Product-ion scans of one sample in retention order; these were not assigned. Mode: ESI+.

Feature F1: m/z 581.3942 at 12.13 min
mz,intensity
239.0817,13
240.0848,4
241.0778,9
365.3034,100
366.3071,19
480.5149,3
581.3942,32

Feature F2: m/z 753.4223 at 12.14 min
mz,intensity
200.9570,5
226.9564,6
330.2440,5
447.9108,8
461.0044,5
577.2697,5
685.4363,100
686.4337,48
686.5094,6
687.4455,13
696.4688,6
703.4299,5
709.3783,33
710.3805,15
711.3801,29
712.3826,15
713.3909,7
744.1144,7
749.4894,7
749.9241,5
751.5480,9
753.4179,19

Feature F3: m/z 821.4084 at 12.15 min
mz,intensity
156.1458,11
158.1517,8
158.9662,7
161.1074,20
162.1259,8
163.1273,8
164.1248,9
226.9500,21
362.9189,7
365.3096,9
367.3038,8
380.9270,7
549.4943,7
566.8921,9
685.4395,100
686.4365,57
687.4399,30
688.4400,8
761.6387,7
818.6021,8
819.4926,10
819.5955,14

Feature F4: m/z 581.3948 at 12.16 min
mz,intensity
239.0806,20
240.0849,4
241.0795,5
365.3027,100
366.3058,24
367.3076,3
581.3956,35

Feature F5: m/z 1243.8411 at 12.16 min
mz,intensity
239.0791,24
241.0829,6
242.9256,6
362.9209,9
365.3007,69
366.3035,30
367.3098,8
391.1487,6
430.9155,14
498.9030,7
577.2170,6
581.3922,100
581.4998,7
582.3990,27
583.3950,22
584.3888,14
634.8822,11
685.4337,49
686.4344,26
687.4460,8
1110.7886,11
1243.8413,8

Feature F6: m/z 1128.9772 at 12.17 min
mz,intensity
226.9498,29
234.8928,5
373.2399,5
422.8879,5
430.9113,11
447.9055,5
462.2444,7
462.4028,6
462.8533,6
463.3705,5
464.5151,5
466.5342,100
467.5394,36
468.5355,8
469.5521,9
471.1619,5
566.8954,9
685.4276,8
686.4449,6
855.8175,7
1010.7964,6
1128.9640,12

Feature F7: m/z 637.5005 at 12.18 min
mz,intensity
86.8740,5
158.9648,17
174.7840,7
226.9521,66
279.1913,40
280.1951,9
294.9420,11
295.1852,5
362.9247,66
363.9262,5
381.2981,41
382.3039,6
430.9150,36
432.9075,7
498.8971,5
566.8883,10
634.5366,13
634.8822,6
635.4250,7
635.4827,6
635.5403,16
637.4971,100

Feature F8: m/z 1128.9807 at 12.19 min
mz,intensity
226.9498,12
271.1635,4
302.1676,5
363.9395,5
430.9104,4
462.4474,5
462.8504,4
465.2145,5
466.5334,100
467.5362,29
468.5388,9
469.2930,5
515.8915,6
566.8821,9
608.9031,6
651.8771,4
685.4314,8
701.3989,5
703.8626,5
758.2971,5
817.8181,5
1007.7612,4

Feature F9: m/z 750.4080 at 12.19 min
mz,intensity
149.0020,6
243.9308,6
269.9947,6
301.1790,7
327.2273,6
381.2882,8
493.3770,7
498.4252,8
522.6355,6
658.7552,6
685.4359,100
686.4413,45
686.5703,6
687.4217,13
693.3574,6
702.8625,8
709.3755,56
710.3835,34
711.3781,27
712.3677,12
712.3867,7
713.3786,10

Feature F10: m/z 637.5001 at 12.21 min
mz,intensity
158.9637,30
200.9516,10
217.0765,9
226.9520,57
240.9191,12
268.2939,9
272.1578,9
279.1920,63
294.9323,16
295.1310,10
362.9263,37
364.9303,10
381.2997,61
382.3095,16
404.9435,9
430.9132,60
498.9145,18
560.5748,10
605.4466,9
634.5305,10
635.5419,18
637.4993,100

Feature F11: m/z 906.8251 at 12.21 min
mz,intensity
226.9502,61
227.9597,12
294.9375,15
301.1691,11
362.9306,26
430.9154,20
537.2237,16
566.8865,13
581.2131,27
581.2844,12
582.2252,17
587.2811,12
613.2432,16
614.2426,13
631.2521,100
632.2581,29
633.2579,14
634.8790,22
702.8614,19
770.8533,13
903.5693,26
904.5628,21

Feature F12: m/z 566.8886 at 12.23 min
mz,intensity
52.9009,6
61.0706,7
146.0987,7
158.9641,21
208.1128,7
226.0136,7
226.9526,100
282.3217,7
284.2982,6
294.9369,22
311.3001,6
333.3040,6
362.9267,78
390.3701,7
430.9151,43
431.9145,11
482.5273,7
492.2553,6
497.4123,8
498.8923,16
563.4572,9
563.5155,8

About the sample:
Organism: Cyanobacteria
Acquired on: maXis
Preparation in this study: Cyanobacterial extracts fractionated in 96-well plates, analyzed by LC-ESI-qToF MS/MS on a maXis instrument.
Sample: method: LC-ESI-qToF MS/MS, maXis
Title: Cyanobacteria
